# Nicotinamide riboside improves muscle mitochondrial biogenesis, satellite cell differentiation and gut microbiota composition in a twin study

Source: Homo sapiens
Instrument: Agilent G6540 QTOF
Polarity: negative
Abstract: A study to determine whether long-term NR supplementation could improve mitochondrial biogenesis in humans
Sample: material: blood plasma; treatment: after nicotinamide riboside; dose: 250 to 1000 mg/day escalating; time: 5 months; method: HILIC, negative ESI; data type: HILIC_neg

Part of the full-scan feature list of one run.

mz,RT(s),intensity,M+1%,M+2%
961.003,685,1.4e3,-,-
935.002,685,1.3e3,-,-
288.999,686,1.5e3,-,-
969.003,686,1.4e3,-,-
1003.009,686,1.2e3,-,-
857.001,686,1.5e3,-,-
983.003,687,1.4e3,-,-
841.005,688,1.4e3,-,-
827.000,688,1.5e3,-,-
925.004,688,1.3e3,-,-
1027.005,688,1.2e3,-,-
905.003,689,1.5e3,-,-
254.990,689,1.5e3,-,-
871.008,689,1.3e3,-,-
208.986,689,1.3e3,-,-
899.001,690,1.5e3,-,-
1005.003,690,1.3e3,-,-
1025.004,691,1.4e3,-,-
1009.005,691,1.4e3,-,-
965.004,691,1.2e3,-,-
168.990,692,1.5e3,-,-
1151.008,692,1.2e3,-,-
196.986,694,1.2e3,-,-
282.991,696,1.4e3,-,-
234.989,696,1.3e3,-,-
991.003,696,1.3e3,-,-
1019.005,697,1.3e3,-,-
887.002,697,1.6e3,-,-
977.003,697,1.4e3,-,-
897.001,698,1.5e3,-,-
993.004,698,1.3e3,-,-
849.000,699,1.6e3,-,-
994.999,699,1.3e3,-,-
1045.005,700,1.2e3,-,-
232.987,700,1.2e3,-,-
941.004,701,1.4e3,-,-
223.000,701,1.2e3,-,-
939.002,702,1.6e3,-,-
1001.005,702,1.5e3,-,-
1059.007,702,1.2e3,-,-
945.000,702,1.4e3,-,-
689.000,703,1.6e3,-,-
907.001,703,1.6e3,-,-
1061.004,703,1.2e3,-,-
927.003,703,1.2e3,-,-
923.002,704,1.6e3,-,-
795.004,704,1.5e3,53,-
903.002,704,1.4e3,-,-
206.990,704,1.4e3,-,-
1159.003,706,1.2e3,-,-
252.985,706,1.2e3,-,-
877.002,707,1.6e3,-,-
917.002,707,1.5e3,-,-
975.003,707,1.3e3,-,-
212.987,708,1.4e3,-,-
897.008,708,1.4e3,-,-
929.001,709,1.3e3,-,-
236.983,713,1.4e3,-,-
851.001,713,1.7e3,-,-
919.008,714,1.4e3,-,-
835.008,716,1.5e3,-,-
999.012,716,1.4e3,-,-
817.000,716,1.6e3,-,-
330.991,718,1.7e3,-,-
867.004,719,1.6e3,-,-
232.990,720,1.5e3,-,-
973.001,720,1.2e3,-,-
1059.008,721,1.2e3,-,-
1013.003,722,1.2e3,-,-
1071.005,722,1.2e3,-,-
312.987,722,1.6e3,-,-
252.985,723,1.3e3,-,-
282.999,724,1.5e3,-,-
254.989,724,1.4e3,-,-
985.002,725,1.4e3,-,-
223.000,725,1.6e3,-,-
266.990,727,1.5e3,-,-
919.010,728,1.5e3,-,-
947.003,728,1.3e3,-,-
823.000,729,1.6e3,-,-
1045.001,729,1.3e3,-,-
875.001,729,1.5e3,-,-
968.007,730,1.2e3,-,-
246.999,730,1.4e3,-,-
232.987,732,1.2e3,-,-
979.006,732,1.2e3,-,-
1121.003,732,1.2e3,-,-
254.989,733,1.5e3,-,-
847.006,733,1.4e3,-,-
212.990,733,1.4e3,-,-
1049.005,733,1.3e3,-,-
223.000,733,1.2e3,-,-
1079.007,733,1.2e3,-,-
252.989,736,1.4e3,-,-
1051.004,736,1.2e3,-,-
933.007,738,1.2e3,-,-
234.985,738,1.2e3,-,-
923.010,740,1.4e3,-,-
989.002,740,1.3e3,-,-
208.986,741,1.1e3,-,-
248.990,741,1.2e3,-,-
222.999,743,1.4e3,-,-
1049.007,743,1.2e3,-,-
877.001,743,1.5e3,-,-
